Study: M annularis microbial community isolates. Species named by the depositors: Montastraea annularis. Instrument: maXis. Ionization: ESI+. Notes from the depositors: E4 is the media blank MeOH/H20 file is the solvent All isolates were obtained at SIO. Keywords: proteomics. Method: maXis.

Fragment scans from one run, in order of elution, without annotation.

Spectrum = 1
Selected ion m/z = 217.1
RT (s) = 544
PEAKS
123.1;26 / 134.9;21 / 156.9;8
158.9;24 / 161.0;29 / 163.1;24
175.0;22 / 186.7;36 / 189.1;20
189.7;9 / 192.0;24 / 193.1;32
194.1;36 / 194.3;4 / 195.9;8
195.9;34 / 198.0;22 / 199.1;25
201.0;31 / 217.1;100
//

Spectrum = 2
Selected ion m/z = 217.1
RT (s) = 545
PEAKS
104.2;16 / 153.1;32 / 165.9;45
165.9;36 / 177.6;39 / 187.1;20
191.9;26 / 198.0;32 / 199.3;5
200.9;26 / 200.9;52 / 201.0;14
208.1;39 / 212.9;37 / 213.2;37
214.2;30 / 214.9;7 / 217.1;100
217.2;24
//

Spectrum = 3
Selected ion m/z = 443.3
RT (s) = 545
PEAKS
167.0;17 / 176.9;23 / 192.9;22
214.9;36 / 227.0;22 / 268.7;15
308.9;21 / 323.2;62 / 333.6;22
341.2;55 / 342.2;22 / 342.8;15
350.9;24 / 359.2;34 / 360.2;18
360.9;19 / 362.2;29 / 381.3;16
381.7;27 / 393.8;36 / 397.3;32
399.3;18 / 404.4;20 / 405.3;18
416.8;18 / 441.3;100 / 441.8;24
443.3;89
//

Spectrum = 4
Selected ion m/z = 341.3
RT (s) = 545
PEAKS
142.8;7 / 212.9;46 / 213.2;55
240.2;59 / 242.9;62 / 247.9;69
254.9;42 / 258.9;39 / 267.0;46
285.1;39 / 294.9;14 / 299.9;47
303.0;100 / 308.3;64 / 310.9;46
313.2;93 / 320.1;42 / 322.3;19
330.9;74 / 331.2;53 / 338.0;46
339.2;20 / 339.4;47 / 341.3;49
341.3;31
//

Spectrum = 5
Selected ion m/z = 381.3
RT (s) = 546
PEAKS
94.8;21 / 150.0;33 / 172.4;27
204.3;23 / 254.9;21 / 261.4;35
268.2;33 / 289.2;24 / 295.2;29
299.9;29 / 303.6;25 / 312.6;31
313.2;42 / 314.2;34 / 314.9;21
314.9;29 / 319.1;25 / 330.8;31
331.2;25 / 341.2;22 / 349.1;29
351.9;29 / 356.1;31 / 359.8;26
363.3;25 / 373.2;27 / 379.2;32
381.3;100
//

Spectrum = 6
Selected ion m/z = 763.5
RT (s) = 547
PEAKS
177.0;15 / 284.2;26 / 554.8;16
559.8;16 / 561.8;26 / 575.1;21
582.7;13 / 588.8;21 / 594.8;14
653.8;13 / 660.7;17 / 670.7;13
684.7;16 / 690.8;20 / 691.7;28
700.4;22 / 704.7;20 / 720.2;31
722.0;16 / 724.1;20 / 730.7;15
740.6;19 / 750.7;21 / 755.8;18
761.5;20 / 761.6;25 / 763.5;100
763.9;22
//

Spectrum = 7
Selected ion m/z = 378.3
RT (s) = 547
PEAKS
102.4;41 / 161.1;61 / 180.9;40
225.7;61 / 280.9;57 / 282.9;60
290.9;37 / 298.9;42 / 300.5;48
308.9;41 / 309.9;57 / 310.7;47
312.9;45 / 313.2;61 / 314.1;63
331.2;49 / 331.2;100 / 331.5;42
333.2;55 / 336.1;20 / 340.9;78
344.2;41 / 344.5;69 / 356.9;70
358.5;59 / 362.9;61 / 376.3;53
378.3;49
//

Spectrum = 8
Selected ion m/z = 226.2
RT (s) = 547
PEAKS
97.8;26 / 98.0;35 / 99.0;31
119.0;29 / 123.0;24 / 127.0;28
134.1;27 / 144.0;38 / 144.0;29
146.0;29 / 149.0;23 / 159.0;26
163.9;29 / 172.6;30 / 185.1;25
194.1;77 / 197.1;33 / 202.0;31
203.1;41 / 205.2;42 / 205.5;26
209.1;33 / 212.1;100 / 212.3;51
215.8;47 / 216.1;35 / 221.1;44
224.1;35
//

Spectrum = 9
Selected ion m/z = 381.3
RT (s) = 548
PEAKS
157.0;16 / 166.1;25 / 216.8;24
220.5;15 / 227.2;25 / 232.9;19
249.0;13 / 268.2;21 / 283.9;28
287.4;23 / 292.9;20 / 293.8;21
295.2;16 / 303.9;19 / 304.8;17
307.1;15 / 313.2;12 / 318.6;26
323.0;12 / 328.9;16 / 331.2;25
332.2;17 / 340.9;16 / 349.2;16
354.9;18 / 361.9;13 / 375.8;15
381.3;100
//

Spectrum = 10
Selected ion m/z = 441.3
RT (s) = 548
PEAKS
177.0;22 / 198.2;14 / 236.9;13
259.0;13 / 267.1;20 / 301.9;17
303.2;14 / 303.9;11 / 324.0;16
332.2;15 / 341.2;37 / 342.9;18
359.2;11 / 364.9;15 / 371.2;18
393.8;12 / 394.1;17 / 397.3;19
398.3;17 / 400.2;13 / 404.0;23
410.9;15 / 411.6;19 / 414.8;11
415.3;15 / 418.9;14 / 439.2;15
441.3;100
//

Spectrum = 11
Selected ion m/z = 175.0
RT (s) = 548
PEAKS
101.0;33 / 114.9;24 / 119.1;36
120.0;34 / 125.0;30 / 135.1;32
138.0;25 / 139.0;29 / 157.0;34
159.1;23 / 159.1;33 / 160.1;34
162.0;21 / 173.1;25 / 175.0;100
175.1;35
//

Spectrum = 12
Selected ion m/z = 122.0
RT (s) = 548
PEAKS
106.0;29 / 106.1;43 / 106.9;21
107.1;21 / 108.1;29 / 109.1;20
122.1;100 / 122.1;30
//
